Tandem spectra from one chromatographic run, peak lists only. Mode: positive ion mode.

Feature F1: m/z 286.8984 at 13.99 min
ions = [(116.9705,42),(118.9694,35),(148.9601,32),(228.8897,40),(228.8986,34),(235.8974,35),(238.8750,32),(251.9084,100),(252.9092,82),(253.9075,86),(256.8903,64),(258.8852,46),(261.8914,33),(261.9026,29),(279.9142,30),(281.9069,45),(284.3351,32),(285.3355,64)]

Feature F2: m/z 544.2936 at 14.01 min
ions = [(132.1035,32),(176.9957,29),(195.0033,22),(207.9966,54),(290.0085,22),(299.8351,21),(337.2680,56),(337.2813,34),(338.2823,21),(414.7762,20),(439.2291,39),(439.2441,22),(457.2122,43),(457.2399,100),(458.2569,19),(476.2740,24),(524.3674,21),(527.6340,24)]

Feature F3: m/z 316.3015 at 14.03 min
ions = [(106.0853,48),(175.9880,24),(209.8873,24),(210.9192,52),(228.8970,24),(233.8923,24),(238.8795,24),(251.9129,100),(252.9259,36),(253.9093,25),(261.1474,24),(263.9229,41),(267.9095,25),(269.8713,28),(269.8986,35),(269.9212,58),(275.9174,38),(291.9775,24)]

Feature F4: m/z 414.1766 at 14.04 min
ions = [(130.9737,29),(142.8886,28),(178.1227,26),(221.1431,29),(229.1346,42),(229.1470,100),(249.1858,26),(272.1582,28),(277.1790,28),(294.2524,26),(299.1754,48),(309.1133,54),(319.8253,44),(321.8331,29),(332.8280,30),(333.8482,29),(346.9041,26),(399.1031,41)]

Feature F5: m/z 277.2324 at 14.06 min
ions = [(91.0539,38),(121.0290,50),(132.0076,21),(146.9612,22),(149.0243,70),(151.9861,31),(153.9705,27),(159.1187,20),(173.0541,49),(176.9868,32),(201.0516,69),(202.9975,22),(219.0592,100),(251.9173,50),(252.9100,39),(253.9110,26),(271.9108,34),(274.9217,28)]

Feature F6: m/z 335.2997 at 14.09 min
ions = [(109.0986,25),(116.9744,21),(116.9836,18),(217.8929,25),(218.8678,31),(219.8849,28),(220.8896,42),(229.9088,23),(230.8864,25),(241.9128,20),(248.8806,26),(286.8843,100),(288.8790,77),(288.9049,29),(288.9110,36),(288.9155,27),(290.8784,30),(306.8926,28)]

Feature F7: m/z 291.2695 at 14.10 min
ions = [(130.0573,25),(145.9091,23),(149.0268,100),(161.1240,38),(167.9070,23),(211.8969,39),(219.8814,28),(224.9542,25),(230.8770,33),(231.1449,30),(238.9150,24),(239.9004,29),(240.9162,24),(245.8776,61),(248.8717,23),(270.9852,25),(286.8887,24),(289.2530,27)]

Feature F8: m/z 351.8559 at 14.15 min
ions = [(89.0572,29),(103.0736,47),(103.0807,55),(109.1008,29),(146.0644,35),(167.0710,32),(201.8900,49),(207.1573,34),(217.8873,32),(218.9019,34),(222.8994,30),(233.9017,35),(237.8975,42),(253.9129,100),(277.7910,31),(283.2135,31),(286.8809,37),(288.8913,30)]

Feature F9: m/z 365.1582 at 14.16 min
ions = [(89.0586,62),(105.0333,66),(134.0770,64),(140.9846,70),(148.0805,68),(171.9419,64),(175.9373,64),(196.1586,68),(202.9049,66),(256.8853,70),(265.9287,64),(293.0902,81),(299.8748,64),(306.9033,66),(342.8360,81),(345.2154,64),(345.2381,64),(363.2533,100)]

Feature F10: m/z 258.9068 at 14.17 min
ions = [(94.9428,30),(115.9671,49),(116.9702,34),(135.9653,44),(141.9879,29),(148.9616,49),(183.0971,27),(228.8952,62),(233.9006,60),(233.9113,45),(234.9049,49),(235.8953,77),(235.9162,34),(246.9062,78),(251.9091,100),(253.8994,65),(253.9123,57),(257.1884,36)]

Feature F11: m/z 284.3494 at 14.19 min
ions = [(116.9699,26),(148.9625,19),(228.8933,22),(233.9009,100),(238.8824,30),(240.8759,19),(246.9167,19),(251.2126,14),(251.9128,73),(253.9082,23),(256.8897,78),(256.9205,19),(258.8872,35),(261.8963,55),(263.9056,17),(279.9086,67),(281.9007,18),(281.9434,16)]

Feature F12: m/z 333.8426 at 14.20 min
ions = [(169.8836,14),(217.8904,14),(219.8790,12),(219.8951,12),(220.8918,8),(228.8735,19),(228.9067,8),(242.9019,9),(251.8850,8),(262.9118,10),(268.9260,8),(286.8826,100),(288.8777,36),(289.8855,15),(304.8940,21),(311.8901,10),(327.0832,9),(327.8506,8)]
